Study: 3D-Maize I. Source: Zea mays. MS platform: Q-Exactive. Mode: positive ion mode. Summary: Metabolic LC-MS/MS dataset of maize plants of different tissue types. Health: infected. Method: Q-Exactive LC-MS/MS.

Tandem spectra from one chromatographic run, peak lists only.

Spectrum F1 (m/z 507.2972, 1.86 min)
507.2971 999
265.0860 375
155.1178 147
119.0508 123
243.2215 107
266.0943 96
163.0416 86
112.1136 85
212.1790 85
120.0583 79
476.2634 72
143.1560 37
450.2446 37
419.2025 35
436.2247 32
336.1626 28
155.1086 24
237.0959 24
104.9726 23
338.8878 19
151.8688 18
183.0208 18

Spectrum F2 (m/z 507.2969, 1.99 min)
507.2961 999
265.0855 378
155.1179 195
119.0496 121
120.0575 87
266.0938 82
243.2209 82
336.1652 66
112.1136 65
476.2622 64
347.1302 62
204.0688 57
212.1788 51
140.0721 47
172.1458 38
329.1190 29
450.2446 26
177.0566 25
436.2306 25
143.1559 23
348.1251 20
84.0819 19
147.0457 18
97.0295 18
91.0559 17
206.0839 17
464.2617 16
85.0296 16
477.2651 16
163.0402 16
222.1815 15

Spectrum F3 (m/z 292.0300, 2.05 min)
211.0684 999
131.9689 523
181.0572 378
133.9659 167
210.0606 138
180.0493 115
122.0733 88
212.0678 64
199.0649 61
186.1157 61
87.0457 54

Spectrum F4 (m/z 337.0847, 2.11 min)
211.0647 999
147.0460 442
210.0568 221
131.9671 167
181.0541 157
292.0262 155
177.0546 143
163.0388 119
212.0681 88
180.0465 76
294.0234 69
133.9640 53
145.0285 53
176.0706 50
85.0298 49
122.0561 45

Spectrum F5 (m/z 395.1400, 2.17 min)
271.1077 999
299.1025 464
317.1130 403
345.1076 321
363.1185 317
257.0962 235
272.1121 221
229.1010 221
327.0989 199
243.1132 190
285.0918 138
318.1224 104
281.0972 98
239.0848 95
256.0642 95
85.0299 92
346.1175 87
253.1000 85
300.1107 82
190.0520 62
258.0988 50
127.0405 42
287.1039 41
245.0943 41
364.1266 40

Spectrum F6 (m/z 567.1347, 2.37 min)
341.0718 999
359.0762 933
403.0662 622
136.0757 534
313.0764 378
299.1032 362
329.0660 308
299.0543 294
369.0683 257
342.0691 255
385.0550 238
360.0804 229
204.0657 226
341.1184 221
373.1398 211
367.0452 191
85.0289 190
404.0680 131
138.0931 117
323.0611 107
339.0551 101
387.0794 97
166.0887 90
300.1112 90
311.0601 89
330.0735 81
355.1352 77
357.0674 76
370.0714 72
129.0560 69
314.0771 69
341.0281 51
374.1477 44
196.0986 41

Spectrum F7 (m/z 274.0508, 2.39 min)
246.0195 999
274.0508 479
247.0226 139

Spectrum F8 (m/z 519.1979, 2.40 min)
204.0655 999
89.0602 302
133.0860 215
172.0417 153
205.0689 136
166.0862 77
190.0502 59
177.1122 59
357.1449 56
138.0913 44

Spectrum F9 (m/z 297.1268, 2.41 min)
177.0216 999
159.0110 494
252.0687 229
148.9903 98
178.0249 81
130.9799 62

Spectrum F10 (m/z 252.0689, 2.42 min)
177.0216 999
159.0110 390
148.9904 228
130.9798 102
178.0248 85

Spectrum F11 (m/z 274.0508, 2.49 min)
246.0195 999
274.0507 504
247.0226 148
248.0146 43

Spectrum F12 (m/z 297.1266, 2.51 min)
177.0216 999
159.0110 560
252.0687 256
148.9903 97
178.0248 80
130.9798 67
160.0144 47
253.0719 45

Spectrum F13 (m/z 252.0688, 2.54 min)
177.0215 999
159.0110 851
148.9903 234
130.9798 183
178.0247 85
160.0143 66
88.9697 45
105.0008 42

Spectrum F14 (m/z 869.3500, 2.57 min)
333.1442 999
204.0655 371
682.2584 322
334.1487 246
714.2878 209
166.0863 168
367.1287 118
273.1230 102
730.2837 98
351.0983 97
488.1804 92
357.1507 84
351.1616 83
383.1310 82
289.1233 80
325.1238 79
138.0930 78
301.1229 74
136.0778 74
680.2592 74
319.1343 72
713.2928 72
339.1408 71
657.2661 70
536.2128 65
486.1745 65
472.1615 63
520.2155 62
122.0616 62
518.2028 57
474.1712 56
315.1380 52
504.1823 51
353.1161 40

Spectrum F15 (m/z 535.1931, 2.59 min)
341.1130 999
188.0341 760
342.1164 250
220.0607 210
323.1025 198
166.0864 166
206.0451 130
136.0757 117
355.1291 117
189.0375 111
373.1395 92
108.0823 88
343.1282 81
204.0654 79
295.1078 79
301.1180 77
162.0554 70
269.1324 53
138.0930 52
341.0737 49
85.0299 47
347.1291 45
324.1123 43
273.1272 40

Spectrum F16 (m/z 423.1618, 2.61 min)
203.0527 999
204.0597 96
243.1030 47

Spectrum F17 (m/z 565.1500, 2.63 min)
301.1181 999
204.0656 927
343.1287 494
166.0865 301
353.0657 261
383.0765 247
302.1210 223
283.1073 207
148.0413 192
299.0553 190
511.1227 189
529.1324 183
379.0814 178
493.1136 165
391.0816 158
419.0977 156
344.1326 147
329.0717 145
325.0757 141
409.0922 139
295.0654 136
273.1229 135
172.0395 134
255.1128 129
205.0690 122
319.1293 118
337.0711 117
349.0772 113
307.0610 109
85.0292 107
357.1510 104
109.0300 97
166.0499 89
341.0653 88
475.1009 87
127.0407 84

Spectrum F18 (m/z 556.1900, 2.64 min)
399.1186 999
400.1222 310
367.0920 125
525.1486 116
339.1035 98
295.1082 92
401.1338 50
368.1057 48
323.1071 47
399.0706 47
353.1189 44
279.0807 40

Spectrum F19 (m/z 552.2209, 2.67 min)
341.1132 999
188.0342 497
373.1392 292
342.1165 225
323.1026 180
220.0606 153
166.0864 143
355.1283 136
206.0448 86
374.1422 77
136.0758 76
295.1082 58
189.0378 57
313.1178 53
108.0812 52
341.0743 49
324.1053 45

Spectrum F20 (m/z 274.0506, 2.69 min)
246.0195 999
274.0501 597
247.0225 154
245.9967 56
87.0451 51
174.9708 46
81.0710 42

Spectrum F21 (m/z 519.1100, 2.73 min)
339.0501 999
313.0704 888
204.0654 445
357.0599 315
340.0529 245
314.0753 177
85.0298 114
341.0698 104
190.0517 74
89.0606 65
172.0410 46
325.1232 46

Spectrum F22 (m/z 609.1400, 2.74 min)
329.0655 999
299.0547 414
373.0554 399
303.0495 249
313.0706 234
339.0500 219
85.0290 140
330.0687 120
357.0595 115
327.0549 102
300.0580 94
367.0823 92
355.0435 88
374.0594 88
393.0983 86
578.1734 84
465.1040 68
429.0890 68
301.0705 67
314.0743 66
421.1015 54
311.0599 53
327.0907 51
411.1181 50
390.0833 50
391.0898 50
422.1071 49
340.0536 44
423.1160 40

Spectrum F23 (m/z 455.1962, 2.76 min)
411.1685 999
269.1065 415
251.0991 332
85.0299 323
191.0256 294
98.9769 252
173.0139 212
311.1204 198
177.0086 192
293.1093 139
133.1028 129
219.0206 127
173.1348 124
409.1569 122
158.9980 120
237.0321 110
87.0451 105
265.1143 97
131.0030 96
371.1412 90
333.1481 88
163.0409 86
109.0295 85
429.1861 85
201.0089 79
168.2064 76
309.1416 74
89.0608 74
97.0294 70
191.1447 69
137.0975 68
256.0762 65
116.9872 65
271.0477 58
105.0710 57

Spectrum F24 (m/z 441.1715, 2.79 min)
397.1834 999
289.0529 847
423.1707 256
85.0300 244
398.1946 240
355.1790 184
127.0406 168
301.1230 166
290.0595 125
87.0452 115
204.0676 96
187.0986 85
227.1786 72
114.0928 68
163.0405 65
193.1229 63
166.0883 62
287.0407 61
123.1184 53
319.1364 52
245.0672 51
356.1813 50
140.0727 49
107.0866 48
81.0348 47
288.7983 45
416.6927 45
158.8134 43
177.1515 43
202.1120 43
193.0374 42
238.2889 41

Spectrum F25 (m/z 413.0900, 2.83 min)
299.0551 999
395.0767 661
413.0866 437
207.1380 378
339.0922 286
329.0658 284
287.0553 249
367.0824 239
396.0783 227
325.0763 205
300.0583 195
323.0551 184
369.0600 176
127.0408 164
339.0537 161
107.0872 154
225.1484 149
313.0709 148
353.0668 143
311.0598 115
368.0917 91
85.0299 84
89.0611 83
327.0568 83
109.0299 82
189.1310 81
151.1140 79
205.1254 76
177.1290 68
340.0952 68
81.0347 67
223.1352 67
93.0711 66
123.1181 65
324.0618 58
99.0448 49

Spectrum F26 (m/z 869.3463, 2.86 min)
682.2618 999
333.1442 868
166.0863 791
730.2792 778
657.2563 740
351.0978 730
714.2858 686
680.2457 602
204.0654 532
383.1225 506
713.2756 470
367.1274 437
472.1486 433
681.2510 424
339.1407 374
136.0774 359
371.1300 332
122.0617 328
520.2154 328
138.0932 327
518.2007 322
536.2133 314
492.1862 300
355.1354 292
488.1905 290
731.3007 280
486.1761 256
325.1232 253
504.1897 247
366.1265 241
550.2267 228
474.1711 224
712.2747 207
658.2686 206
454.1451 186
385.1439 133

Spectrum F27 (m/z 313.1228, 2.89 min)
175.0061 999
193.0166 395
268.0639 327
176.0116 92

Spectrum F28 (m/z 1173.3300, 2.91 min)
433.1121 999
599.1368 680
413.0867 644
431.0960 638
299.0552 580
353.0651 566
395.0762 531
397.0918 462
449.1071 390
414.0914 311
396.0805 287
329.0656 280
432.1026 274
450.1097 233
453.0783 232
300.0635 195
379.0868 191
85.0298 184
415.1080 172
434.1233 166
333.0422 144
367.0870 133
398.1008 128
287.0587 115
325.0750 115
354.0747 67
339.0547 57
311.0587 57
339.0918 50
330.0743 49
353.0215 49
351.0511 48
327.0526 43
368.0897 43
369.0643 41
579.1733 41

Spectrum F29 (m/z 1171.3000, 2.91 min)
431.0974 999
413.0861 777
395.0758 647
299.0548 570
449.1076 564
367.0814 218
433.1125 211
432.0991 209
353.0653 181
329.0661 175
414.0893 170
450.1107 134
85.0290 133
396.0788 117
287.0548 108
339.0919 103
300.0626 87
397.1001 84
311.0605 81
368.0917 76
341.0725 76
325.0759 74
313.0753 63
369.0662 62
323.0569 52
431.0426 43
413.0354 41

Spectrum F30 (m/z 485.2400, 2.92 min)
485.2371 999
441.2453 196
442.2486 49
399.2336 40
271.0461 27
85.0298 21
403.0381 11
163.0403 11
400.2405 11
229.0345 11
289.0558 11
185.0443 10
172.0979 9
81.0712 8

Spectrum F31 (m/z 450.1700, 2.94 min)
288.1205 999
231.0475 608
113.0213 514
450.1733 385
289.1233 216
155.0705 183
433.2069 149
288.0596 113
122.0619 109
287.0547 91
85.0291 91
300.0634 68
127.0407 56
299.0595 56
414.0983 52
288.0920 51
173.0828 46
396.0842 43

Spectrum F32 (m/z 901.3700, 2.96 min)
744.2970 999
712.2710 958
745.3006 540
713.2731 297
550.2304 214
680.2579 209
518.2017 151
287.1425 75
166.0880 70
551.2283 69
536.2119 68
371.1636 64
533.2244 62
204.0679 61
582.2551 60
415.1552 55
504.1837 55
746.3203 53
383.1282 52
323.1068 45
519.2038 44
333.1493 44
568.0932 43
433.1132 41

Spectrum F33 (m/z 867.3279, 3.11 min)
710.2543 999
678.2308 572
711.2579 453
679.2335 317
516.1852 185
204.0684 160
136.0776 135
166.0880 104
517.1857 104
502.1687 63
357.1496 63
325.1223 60
498.1764 57
456.1621 49
655.2493 48
712.2767 43
365.1178 43

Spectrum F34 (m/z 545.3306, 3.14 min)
545.3296 999
163.0407 37
391.0895 37
339.0566 27
481.1209 25
511.1291 19
379.0853 14
493.1214 13
89.0609 13
361.0748 13
349.0743 12
383.0807 12
337.0750 11
409.0976 10
325.0750 10
475.1059 9
201.1143 9
85.0296 9
299.0573 8
87.0453 7
254.0139 7
127.0403 7
321.0782 7
257.9984 6
235.9508 6

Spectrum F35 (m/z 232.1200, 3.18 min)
87.0446 999
172.0968 567
173.0996 138
163.1116 104
158.0812 63
145.1032 60
88.0489 52
86.0608 49

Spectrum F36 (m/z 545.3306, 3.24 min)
545.3294 999
339.0511 112
313.0754 78
89.0611 60
133.0875 33
87.0453 27
85.0296 26
163.0406 26
201.1148 20
512.8988 17
353.0704 16
119.0881 15
123.0822 14
77.0444 12

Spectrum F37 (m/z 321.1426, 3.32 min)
146.9817 999
163.0412 538
221.0582 291
123.1185 232
203.0475 230
107.0867 197
95.0868 196
81.0711 191
202.1088 151
143.0958 107
299.0616 86
93.0712 84
173.0837 80
109.0657 80
198.9697 75
121.1026 75
216.9824 75
158.9980 75
87.0451 74
281.0510 70
133.1024 68
290.0486 68
177.0095 60
305.1793 58
109.1027 57
206.8047 52
86.0038 47
84.0822 43

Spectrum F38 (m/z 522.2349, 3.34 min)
237.0800 999
81.0715 815
191.0735 283
137.1345 214
127.0410 205
238.0835 180
149.0620 160
173.0475 157
95.0872 156
85.0301 133
177.0575 120
209.0846 113
145.0516 107
207.0688 97
109.0302 92
93.0716 87
135.1189 84
107.0873 75
133.0877 70
237.0535 65
97.0296 46
123.1183 43
148.0538 41
131.0506 41
191.0558 41
121.0661 40

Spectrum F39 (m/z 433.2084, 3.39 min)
155.0703 999
433.2066 358
173.0813 207
217.1074 179
111.0457 146
156.0758 94
389.1883 84
83.0505 68
353.0721 62
129.0564 49

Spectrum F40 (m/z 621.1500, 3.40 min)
341.0658 999
313.0764 470
357.0609 376
329.0656 320
339.0502 300
343.0806 300
129.0563 281
311.0596 223
85.0298 223
342.0761 211
299.0596 191
89.0610 161
287.0588 154
283.0640 154
443.1044 91
358.0692 86
395.0775 82
323.0592 81
367.0864 75
531.1208 73
133.0872 72
413.0889 71
359.0840 69
379.0864 67
111.0454 64
204.0681 63
351.0908 56
457.3942 54
425.0934 53
409.0966 51
87.0451 49
399.9787 48
83.0503 43
